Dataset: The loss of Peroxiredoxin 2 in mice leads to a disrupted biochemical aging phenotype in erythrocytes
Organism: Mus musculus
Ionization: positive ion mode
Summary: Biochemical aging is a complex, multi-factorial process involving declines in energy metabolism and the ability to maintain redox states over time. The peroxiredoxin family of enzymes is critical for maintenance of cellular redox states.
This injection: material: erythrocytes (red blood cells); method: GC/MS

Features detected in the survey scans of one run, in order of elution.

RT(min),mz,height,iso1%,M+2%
16.06,81.1,7.3e4,-,-
16.06,72.2,2.0e5,-,-
16.07,279.3,1.1e5,-,-
16.07,327.9,7.2e4,-,-
16.07,401.1,6.8e4,-,-
16.07,190.6,1.7e5,-,-
16.07,121.1,7.6e4,-,-
16.07,77.1,7.4e4,-,-
16.07,146.3,9.5e4,-,-
16.07,97.1,8.1e4,-,-
16.08,428.7,7.2e4,-,-
16.08,204.1,1.4e5,-,-
16.09,430.7,6.9e4,-,-
16.09,355.3,1.4e5,-,-
16.09,266.4,8.6e4,-,-
16.09,489.3,8.0e4,-,-
16.09,103.0,7.9e4,-,-
16.11,264.9,1.3e5,-,-
16.11,415.0,9.7e4,-,-
16.11,190.1,6.8e4,-,-
16.11,249.1,1.0e5,-,-
16.11,196.6,6.8e4,-,-
16.12,338.9,7.2e4,-,-
16.12,340.7,3.2e5,-,-
16.12,280.2,1.6e5,-,-
16.12,192.5,9.8e4,-,-
16.12,268.1,7.9e4,-,-
16.13,190.5,1.2e5,-,-
16.13,59.1,1.1e5,-,-
16.13,431.1,1.1e5,30,23
16.13,399.1,6.8e4,-,-
16.13,402.2,6.8e4,-,-
16.14,222.2,7.5e4,-,-
16.15,220.7,9.6e4,-,-
16.15,203.3,7.6e4,-,-
16.16,401.1,9.6e4,-,-
16.16,134.1,9.6e4,-,-
16.16,339.5,8.2e4,-,-
16.16,430.1,1.4e5,-,-
16.16,149.1,1.0e5,-,-
